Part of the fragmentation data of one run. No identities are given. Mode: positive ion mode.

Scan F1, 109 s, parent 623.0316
331.9448	12
393.9644	20
413.9707	17
415.9661	14
455.9827	20
475.9899	22
477.9855	38
540.0043	100
558.0158	32
623.0316	99

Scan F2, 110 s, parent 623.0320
331.9437	10
393.9645	18
413.9722	12
415.9663	11
455.9831	18
475.9904	21
477.9858	35
540.0049	93
558.0157	29
623.0319	100

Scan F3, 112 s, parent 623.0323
331.9439	10
393.9641	22
413.9713	14
415.9673	13
455.9821	19
475.9896	24
477.9861	39
540.0029	100
558.0148	34
623.0311	97

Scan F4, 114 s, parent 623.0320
331.9449	12
393.9645	21
413.9709	13
415.9659	14
455.9825	18
475.9892	20
477.9853	38
540.0044	100
558.0147	31
623.0322	100

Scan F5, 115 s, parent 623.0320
331.9433	13
393.9644	22
413.9703	14
415.9670	13
455.9836	18
475.9890	20
477.9849	38
540.0036	99
558.0145	30
623.0312	100

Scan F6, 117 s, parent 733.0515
115.0095	7
130.9758	7
148.9878	5
377.0103	9
386.0143	3
622.0282	17
644.0112	100
645.0153	10

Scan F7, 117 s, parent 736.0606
115.0094	15
130.9769	23
148.9898	19
167.0014	9
377.0081	11
602.0237	8
622.0281	59
623.0314	10
644.0105	100
645.0132	17

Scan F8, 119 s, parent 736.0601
115.0097	12
130.9772	17
148.9886	14
167.0003	5
377.0094	11
602.0207	4
622.0287	60
623.0341	5
644.0102	100
645.0143	16

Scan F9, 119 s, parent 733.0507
115.0097	7
130.9760	8
148.9881	4
167.0004	3
377.0107	12
622.0301	18
644.0107	100
645.0161	11

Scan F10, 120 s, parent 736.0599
115.0094	15
130.9772	20
148.9883	10
167.0043	5
377.0075	13
386.0166	6
622.0275	52
623.0333	9
644.0107	100
645.0160	14

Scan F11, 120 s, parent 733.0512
115.0104	10
130.9785	7
148.9908	3
377.0073	9
386.0167	5
622.0302	21
623.0292	4
644.0117	100
645.0138	11

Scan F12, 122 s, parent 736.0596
115.0101	12
130.9763	21
148.9889	20
167.0005	6
377.0100	18
602.0188	9
622.0283	64
623.0349	12
644.0114	100
645.0152	14

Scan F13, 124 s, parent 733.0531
115.0092	9
130.9773	7
148.9892	9
166.9996	4
377.0074	15
386.0113	3
622.0276	26
623.0284	4
644.0111	100
645.0149	8

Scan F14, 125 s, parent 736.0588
115.0090	19
130.9762	28
148.9887	23
167.0018	11
377.0100	16
602.0239	9
622.0294	82
623.0341	11
644.0106	100
645.0165	22

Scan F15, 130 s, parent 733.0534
115.0085	9
130.9762	8
148.9899	4
377.0112	14
602.0242	4
622.0258	18
644.0110	100
645.0128	12

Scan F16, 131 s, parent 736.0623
115.0089	10
130.9766	20
148.9892	11
167.0023	4
377.0088	14
602.0198	5
622.0286	47
623.0343	7
644.0103	100
645.0121	18

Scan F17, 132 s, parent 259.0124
112.9634	12
130.9765	100
148.9888	64
154.0521	4
166.9568	7
167.0015	31
184.9693	9

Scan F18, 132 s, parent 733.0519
115.0093	8
130.9776	8
148.9900	7
377.0102	14
386.0156	3
602.0244	3
622.0290	19
623.0302	4
644.0104	100
645.0118	10

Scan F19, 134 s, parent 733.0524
115.0098	8
130.9767	7
148.9888	7
167.0010	3
377.0066	11
386.0147	4
622.0289	25
644.0114	100
645.0179	10

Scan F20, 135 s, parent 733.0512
115.0094	8
130.9763	6
148.9892	5
167.0009	3
377.0085	11
622.0273	21
623.0266	3
644.0101	100
645.0175	11

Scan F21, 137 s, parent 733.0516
115.0093	10
130.9753	7
148.9887	8
167.0005	4
377.0097	14
386.0135	4
622.0300	22
623.0330	5
644.0095	100
645.0150	11

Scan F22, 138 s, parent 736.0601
115.0111	13
130.9764	33
148.9894	29
167.0006	12
377.0096	21
602.0222	9
622.0302	79
623.0338	12
644.0109	100
645.0133	15

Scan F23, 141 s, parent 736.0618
115.0096	12
130.9762	25
148.9888	15
167.0027	10
377.0096	16
602.0215	7
622.0288	67
623.0318	10
644.0110	100
645.0168	17

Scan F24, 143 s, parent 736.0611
115.0093	13
130.9756	19
148.9892	16
167.0021	10
377.0092	16
602.0209	6
622.0306	58
623.0302	11
644.0105	100
645.0140	13

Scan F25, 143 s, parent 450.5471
130.9758	67
148.9884	33
187.0083	67
205.0196	100
223.0328	57

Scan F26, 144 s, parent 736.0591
115.0092	12
130.9759	22
148.9885	16
167.0017	7
377.0071	10
386.0157	5
622.0292	55
623.0320	5
644.0118	100
645.0131	15

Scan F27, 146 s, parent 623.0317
331.9445	11
393.9633	19
413.9715	14
415.9673	14
455.9837	18
475.9892	23
477.9849	38
540.0040	100
558.0159	34
623.0320	98

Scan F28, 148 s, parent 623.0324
331.9435	11
393.9638	18
413.9712	13
415.9663	15
455.9826	19
475.9893	22
477.9856	36
540.0046	99
558.0146	34
623.0320	100

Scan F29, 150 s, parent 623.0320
393.9640	20
413.9706	13
415.9669	12
455.9831	20
475.9905	22
477.9852	37
540.0039	100
541.0067	11
558.0150	33
623.0319	99

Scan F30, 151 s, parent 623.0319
331.9440	11
393.9637	23
413.9702	14
415.9657	13
455.9836	20
475.9918	22
477.9856	40
540.0042	100
558.0164	33
623.0320	97

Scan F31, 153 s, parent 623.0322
393.9637	22
413.9706	13
415.9657	12
455.9825	18
475.9907	21
477.9855	39
540.0038	100
541.0085	11
558.0153	29
623.0319	100

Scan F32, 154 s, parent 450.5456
120.0539	10
130.9770	43
148.9890	59
167.0007	25
171.0379	12
187.0094	61
205.0201	100
206.0301	11
223.0336	49

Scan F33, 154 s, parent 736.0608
115.0097	17
130.9768	29
148.9891	27
167.0015	21
377.0079	20
602.0240	8
622.0280	97
623.0300	14
644.0121	100
645.0119	20

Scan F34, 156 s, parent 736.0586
115.0096	14
130.9759	23
148.9890	20
167.0013	8
377.0085	17
602.0203	7
622.0300	72
623.0302	9
644.0095	100
645.0115	21

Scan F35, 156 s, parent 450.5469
112.9614	24
130.9761	91
148.9906	48
150.9836	20
167.0005	27
176.9835	22
187.0070	94
205.0199	100
223.0336	24

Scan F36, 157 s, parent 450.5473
130.9770	65
148.9883	86
167.0008	27
187.0069	89
205.0203	100
223.0301	68
435.2087	21

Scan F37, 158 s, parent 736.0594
115.0092	12
130.9762	25
148.9889	22
167.0007	9
377.0083	14
386.0118	7
622.0270	82
623.0349	12
644.0108	100
645.0167	21

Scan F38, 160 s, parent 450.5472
130.9761	65
148.9883	58
167.0002	45
168.9954	22
187.0081	68
205.0208	100
223.0321	70
224.0351	14
405.0270	14

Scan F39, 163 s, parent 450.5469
70.0308	16
130.9759	50
148.9900	69
150.9909	18
167.0006	22
187.0068	100
205.0201	84
223.0305	63
338.1255	16

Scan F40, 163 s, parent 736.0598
115.0100	13
130.9759	30
148.9891	26
167.0014	9
377.0093	11
602.0206	7
622.0297	75
623.0314	11
644.0107	100
645.0134	19

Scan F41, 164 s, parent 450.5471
84.0487	19
116.9595	18
130.9761	51
148.9880	60
150.9858	18
167.0016	26
187.0084	100
205.0192	58
223.0324	68
405.0258	16

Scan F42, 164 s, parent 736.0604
115.0097	10
130.9770	33
148.9897	21
167.0022	15
377.0092	21
602.0214	6
622.0252	92
623.0299	11
644.0100	100
645.0102	18

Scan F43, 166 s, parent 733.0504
115.0087	6
130.9763	9
148.9893	9
167.0031	3
377.0088	14
602.0255	3
622.0264	24
623.0361	4
644.0112	100
645.0131	13

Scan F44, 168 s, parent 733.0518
115.0099	7
130.9778	11
148.9895	10
167.0007	5
377.0090	21
386.0147	4
622.0311	29
623.0329	4
644.0108	100
645.0157	11

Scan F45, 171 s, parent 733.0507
115.0093	6
130.9773	10
148.9899	10
377.0077	15
602.0279	4
622.0290	27
623.0312	4
644.0121	100
645.0172	13

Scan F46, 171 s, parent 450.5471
129.0780	16
130.9753	62
148.9901	63
167.0023	21
187.0083	100
205.0203	83
209.0093	14
223.0319	56
298.1605	14
377.0062	21

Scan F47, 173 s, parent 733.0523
115.0086	7
130.9758	10
148.9892	7
167.0012	4
377.0084	19
386.0128	3
622.0311	20
623.0313	3
644.0115	100
645.0096	11

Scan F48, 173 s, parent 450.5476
120.0533	28
130.9761	94
148.9899	81
167.0016	29
187.0100	100
205.0184	95
223.0311	50
358.0945	21

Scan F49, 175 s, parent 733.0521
115.0091	13
130.9766	13
148.9898	10
167.0025	8
377.0086	22
386.0110	5
602.0301	4
622.0276	33
644.0121	100
645.0132	16

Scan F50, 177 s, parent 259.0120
98.9461	9
112.9642	5
118.9759	4
130.9764	100
148.9883	58
166.9564	8
167.0006	24
174.9655	4
184.9704	7
223.0311	7

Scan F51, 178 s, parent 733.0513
115.0102	4
130.9762	14
148.9895	11
167.0014	5
377.0084	22
622.0292	33
623.0342	5
641.0042	3
644.0108	100
645.0150	15

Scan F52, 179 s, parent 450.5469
84.0496	18
130.9771	67
143.0941	19
148.9880	37
167.0000	39
171.0546	22
187.0092	100
205.0203	97
223.0316	91
405.0219	18

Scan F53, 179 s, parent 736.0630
115.0102	12
130.9768	32
148.9901	13
166.9999	17
377.0089	18
602.0261	11
622.0303	96
623.0293	12
644.0088	100
645.0148	18

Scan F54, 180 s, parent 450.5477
115.0589	14
130.9763	100
148.9891	74
167.0026	24
187.0078	78
191.0049	16
205.0206	97
223.0325	45
285.0146	16
409.2000	19

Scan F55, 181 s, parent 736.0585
115.0108	5
130.9764	33
148.9888	16
167.0005	5
377.0114	12
602.0218	6
622.0293	68
623.0308	8
644.0127	100
645.0132	15

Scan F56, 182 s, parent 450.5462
130.9760	61
148.9890	18
166.9998	23
187.0092	49
188.0111	10
205.0204	100
223.0331	60
225.0325	10
405.0144	10

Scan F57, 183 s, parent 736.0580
115.0086	15
130.9768	31
148.9892	24
167.0029	10
377.0081	21
602.0272	8
622.0314	100
623.0360	23
644.0102	90
645.0125	13

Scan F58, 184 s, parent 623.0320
331.9447	12
393.9644	21
413.9700	14
415.9657	14
455.9826	20
475.9897	24
477.9852	37
540.0037	100
558.0145	33
623.0317	97

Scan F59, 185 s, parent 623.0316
331.9443	12
393.9641	19
413.9710	14
415.9661	14
455.9824	19
475.9909	22
477.9854	40
540.0038	100
558.0142	34
623.0312	99

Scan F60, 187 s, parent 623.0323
331.9444	12
393.9635	25
413.9714	15
415.9673	15
455.9827	21
475.9892	22
477.9856	40
540.0042	98
558.0156	31
623.0316	100

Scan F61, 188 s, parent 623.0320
331.9434	11
393.9638	21
413.9706	13
415.9666	12
455.9834	18
475.9897	22
477.9850	38
540.0038	100
558.0155	34
623.0320	95

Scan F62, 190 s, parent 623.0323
331.9438	10
393.9633	19
413.9715	13
415.9669	12
455.9832	18
475.9896	17
477.9849	39
540.0037	92
558.0148	32
623.0315	100

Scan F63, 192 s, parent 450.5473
130.9765	35
136.0529	14
148.9869	15
167.0023	22
169.0721	11
171.0441	13
187.0082	49
205.0197	100
223.0341	69
301.0068	11

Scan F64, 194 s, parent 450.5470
130.9764	56
148.9896	41
187.0085	77
188.0141	15
205.0206	100
206.0250	20
209.0200	15
223.0308	68
368.2814	14

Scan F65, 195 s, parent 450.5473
129.0768	11
130.9771	54
148.9881	37
167.0023	23
187.0088	43
205.0199	100
209.0128	11
223.0331	29
317.9919	11
405.0266	13

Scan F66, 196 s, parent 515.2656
70.0313	21
120.0549	16
169.1107	14
171.1264	30
245.0997	100
263.1234	27
342.1708	19
455.2623	28
456.2677	15
472.2859	14

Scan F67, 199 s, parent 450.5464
110.0423	12
129.0778	17
130.9777	35
148.9904	32
167.0010	35
171.0539	12
187.0078	45
205.0206	100
223.0313	53
235.1037	12

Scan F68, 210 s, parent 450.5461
110.0456	23
110.0616	22
130.9763	56
148.9894	100
167.0006	16
173.0723	20
187.0093	38
205.0209	99
223.0317	64

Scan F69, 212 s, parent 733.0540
115.0082	12
130.9769	11
148.9889	9
167.0027	8
263.1243	7
377.0085	17
386.0140	7
622.0291	30
644.0099	100
645.0149	13

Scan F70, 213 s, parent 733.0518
130.9761	9
148.9906	6
171.0538	4
263.1239	5
377.0081	14
386.0156	5
622.0299	28
623.0261	5
644.0114	100
645.0176	9

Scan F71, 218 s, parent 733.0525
115.0100	10
130.9758	9
148.9890	6
377.0083	10
622.0297	24
644.0101	100
645.0137	11

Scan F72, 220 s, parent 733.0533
129.0756	4
130.9770	11
148.9881	6
377.0119	9
602.0256	4
622.0290	28
623.0356	3
644.0100	100
645.0144	10

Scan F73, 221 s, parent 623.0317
331.9439	11
393.9637	21
413.9709	16
415.9658	16
455.9826	21
475.9893	21
477.9848	39
540.0037	100
558.0148	35
623.0312	96

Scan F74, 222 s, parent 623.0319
331.9433	10
393.9634	21
413.9693	12
415.9664	12
455.9827	18
475.9890	19
477.9851	36
540.0038	97
558.0155	33
623.0315	100

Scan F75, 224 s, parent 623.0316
331.9447	14
393.9633	23
413.9702	16
415.9668	15
455.9827	21
475.9904	23
477.9851	42
540.0042	100
558.0139	34
623.0313	95

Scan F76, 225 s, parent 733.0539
115.0095	5
130.9759	15
148.9889	7
167.0037	4
377.0073	9
386.0154	5
622.0276	28
623.0283	5
644.0091	100
645.0118	14

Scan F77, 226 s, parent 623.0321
331.9441	12
393.9634	24
413.9711	14
415.9664	13
455.9820	19
475.9897	24
477.9854	37
540.0037	100
558.0151	33
623.0319	90

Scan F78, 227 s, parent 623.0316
331.9443	13
393.9634	23
413.9702	15
415.9667	13
455.9821	19
475.9902	23
477.9846	37
540.0038	100
558.0155	34
623.0315	95

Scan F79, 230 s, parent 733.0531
86.0661	3
115.0101	5
130.9760	8
148.9890	5
155.0600	4
377.0088	14
622.0290	29
623.0334	5
644.0095	100
645.0168	13

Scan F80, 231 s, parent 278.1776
91.0240	48
105.0416	58
117.0431	69
155.0630	40
179.0650	36
191.0664	100
205.0830	56
218.0920	69
233.1165	78
278.1774	38

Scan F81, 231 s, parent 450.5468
110.0433	30
130.9763	98
148.9897	77
187.0084	94
191.0029	21
205.0220	100
223.0351	49

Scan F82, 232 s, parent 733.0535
115.0098	6
129.0777	3
130.9755	14
148.9877	9
377.0076	13
602.0227	4
622.0316	27
623.0207	5
644.0115	100
645.0143	10

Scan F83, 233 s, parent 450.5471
112.9631	13
120.0553	14
130.9756	55
148.9877	38
150.9829	14
171.0410	16
187.0072	100
205.0213	74
223.0320	73

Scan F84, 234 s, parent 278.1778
91.0240	49
105.0418	56
117.0430	58
155.0628	38
191.0666	97
204.0754	39
205.0829	63
218.0915	68
233.1167	100
278.1753	57

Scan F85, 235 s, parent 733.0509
115.0096	13
130.9772	8
148.9876	7
167.0035	3
263.1260	4
377.0143	10
622.0273	27
644.0106	100
645.0081	11

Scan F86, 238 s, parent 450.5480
130.9764	100
140.0182	12
148.9895	51
167.0007	24
187.0092	43
188.0085	13
205.0214	75
223.0356	34
359.1359	12

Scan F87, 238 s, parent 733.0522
115.0088	9
130.9766	19
148.9886	10
155.0630	4
167.0023	5
377.0100	18
622.0298	28
623.0372	4
644.0099	100
645.0096	12

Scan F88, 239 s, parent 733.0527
115.0094	5
130.9749	4
148.9894	5
167.0015	4
377.0102	14
622.0292	16
623.0284	4
644.0091	100
645.0132	12

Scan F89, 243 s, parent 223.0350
130.9774	14
148.9910	9
169.0134	16
189.0031	7
190.9816	60
191.9839	14
207.0147	86
208.9938	100
209.9949	16
210.9915	17

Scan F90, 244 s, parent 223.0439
130.9759	14
148.9890	10
169.0132	16
190.9824	79
196.9585	11
207.0147	94
208.0125	9
208.9936	100
209.9924	13
210.9910	8

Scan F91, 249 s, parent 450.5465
110.0437	15
129.0784	17
130.9741	53
148.9883	49
167.0007	32
187.0083	41
205.0182	100
223.0309	74
239.1612	14
266.1469	17

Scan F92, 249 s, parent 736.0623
115.0095	15
130.9762	30
148.9893	25
167.0032	11
377.0112	19
602.0165	11
622.0313	61
623.0263	12
644.0101	100
645.0131	17

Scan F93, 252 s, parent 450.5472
130.9751	74
140.0431	24
148.9880	40
150.9877	16
166.9582	23
167.0033	28
187.0078	47
205.0204	100
223.0339	44

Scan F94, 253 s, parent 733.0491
115.0111	8
130.9772	11
148.9900	4
167.0013	4
377.0072	13
622.0276	22
644.0107	100
645.0118	7

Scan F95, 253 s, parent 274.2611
88.0449	13
102.0623	5
106.0587	11
117.0429	2
148.9899	3
230.2313	4
233.1158	1
256.2494	18
257.2546	2
274.2614	100

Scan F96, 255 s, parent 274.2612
70.0312	3
88.0452	9
102.0629	5
106.0588	6
130.9782	1
148.9905	1
212.2224	2
230.2344	3
256.2496	18
274.2610	100

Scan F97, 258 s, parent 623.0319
331.9440	13
393.9643	24
413.9707	16
415.9660	13
455.9831	19
475.9897	21
477.9858	41
540.0037	100
558.0145	32
623.0319	96

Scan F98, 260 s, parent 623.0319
331.9443	12
393.9648	21
413.9704	13
415.9673	13
455.9823	19
475.9897	23
477.9858	36
540.0042	100
558.0154	32
623.0322	97

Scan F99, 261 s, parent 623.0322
331.9441	13
393.9634	25
413.9692	17
415.9659	13
455.9821	21
475.9894	23
477.9850	39
540.0037	100
558.0156	33
623.0317	89

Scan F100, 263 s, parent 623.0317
331.9442	12
393.9637	22
413.9706	15
415.9673	12
455.9831	21
475.9900	22
477.9848	41
540.0028	100
558.0154	32
623.0319	87

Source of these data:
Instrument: impact HD
Run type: pooled QC
Study: Human Skin Microbiome Isolates
Keywords: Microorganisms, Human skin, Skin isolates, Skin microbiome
